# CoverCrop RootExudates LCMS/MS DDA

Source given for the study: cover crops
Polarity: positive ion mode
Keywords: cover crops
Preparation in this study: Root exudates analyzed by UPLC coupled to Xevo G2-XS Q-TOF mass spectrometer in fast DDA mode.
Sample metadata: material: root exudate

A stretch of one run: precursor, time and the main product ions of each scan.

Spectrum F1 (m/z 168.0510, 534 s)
Product m/z,intensity %
77.039,3
115.061,7
126.047,18
127.054,100
127.061,48
128.060,12
141.066,2
152.064,3
153.071,3
154.077,2

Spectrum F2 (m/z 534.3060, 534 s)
Product m/z,intensity %
102.050,12
135.123,16
147.078,12
160.123,14
285.128,13
322.215,17
324.113,22
337.225,15
354.964,15
361.138,14
376.363,11
384.204,30
385.329,17
445.188,39
462.352,18
471.298,19
490.336,17
494.241,14
498.322,23
506.235,12
531.243,18
534.303,100

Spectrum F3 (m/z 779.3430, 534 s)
Product m/z,intensity %
149.026,1
207.074,2
225.008,2
367.127,2
409.163,2
490.269,2
513.223,1
515.297,2
553.714,1
560.258,2
574.337,1
591.246,3
602.759,1
635.154,2
645.872,1
657.202,1
675.164,3
692.320,2
734.342,2
735.362,14
736.363,2
779.349,100

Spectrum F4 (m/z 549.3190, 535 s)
Product m/z,intensity %
113.103,14
124.080,12
155.084,13
161.089,16
187.108,14
207.070,18
223.057,16
232.167,13
269.093,13
317.069,19
319.163,13
349.003,13
384.693,15
401.171,38
412.076,25
432.357,15
469.094,13
501.283,19
503.188,22
504.209,25
532.276,18
549.315,100

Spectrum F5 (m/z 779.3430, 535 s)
Product m/z,intensity %
87.051,2
188.147,1
225.004,2
265.167,1
291.173,2
367.150,6
368.151,2
411.105,2
437.214,2
493.314,2
569.937,1
595.199,1
603.965,1
614.441,2
616.393,2
690.209,2
699.800,1
735.365,11
736.344,3
737.383,2
761.287,2
779.355,100

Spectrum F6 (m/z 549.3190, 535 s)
Product m/z,intensity %
98.064,8
121.104,5
169.128,6
222.128,6
261.146,8
294.184,5
309.175,15
325.149,6
348.122,9
401.169,18
402.178,11
405.969,5
422.155,7
425.725,5
427.212,5
450.357,7
504.412,5
514.468,8
530.132,5
531.301,13
531.335,7
549.327,100

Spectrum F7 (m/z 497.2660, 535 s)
Product m/z,intensity %
173.107,4
215.107,6
221.118,7
231.140,4
262.159,5
285.252,5
351.245,7
354.212,5
391.219,15
413.249,6
433.281,11
437.270,27
452.293,10
457.164,4
461.282,5
462.270,5
462.286,5
468.273,4
469.290,36
479.281,100
480.284,11
480.300,9

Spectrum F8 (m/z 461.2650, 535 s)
Product m/z,intensity %
121.107,58
147.102,50
149.022,69
159.062,50
197.063,48
227.077,53
236.128,55
245.163,73
264.968,57
264.981,50
265.119,70
268.301,73
291.158,95
295.158,69
305.090,56
319.154,100
321.183,66
347.083,81
361.140,75
362.136,69
380.106,61
418.228,53

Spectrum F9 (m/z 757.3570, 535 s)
Product m/z,intensity %
189.115,16
251.146,14
292.157,12
306.215,11
407.217,22
459.067,14
475.255,15
491.253,29
511.146,13
513.077,15
569.153,16
577.384,31
577.403,61
578.394,71
613.311,22
659.403,100
659.432,30
660.410,21
695.422,15
713.325,19
735.409,13
749.001,25

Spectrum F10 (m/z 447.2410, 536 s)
Product m/z,intensity %
105.037,49
137.097,24
202.978,25
211.055,24
215.193,24
217.977,68
249.120,24
250.114,24
264.105,24
273.170,25
275.074,24
279.139,29
284.235,30
335.115,38
365.126,24
407.275,33
408.216,27
411.190,50
414.142,24
419.295,44
429.271,50
447.241,100

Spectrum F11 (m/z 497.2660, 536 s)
Product m/z,intensity %
221.126,6
243.137,5
259.171,13
349.236,6
419.260,13
434.279,6
437.268,20
437.291,5
451.275,9
451.297,8
452.289,5
461.266,14
469.296,45
469.319,8
470.298,20
479.281,100
480.284,36

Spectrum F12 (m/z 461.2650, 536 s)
Product m/z,intensity %
109.100,71
174.025,86
195.116,52
197.139,62
221.123,50
233.951,90
247.051,71
264.971,65
265.111,84
268.311,86
291.163,60
291.273,52
319.175,100
379.106,72
381.236,81
385.272,64
412.120,67
415.309,53
425.163,65
443.279,53
444.265,84
444.276,69
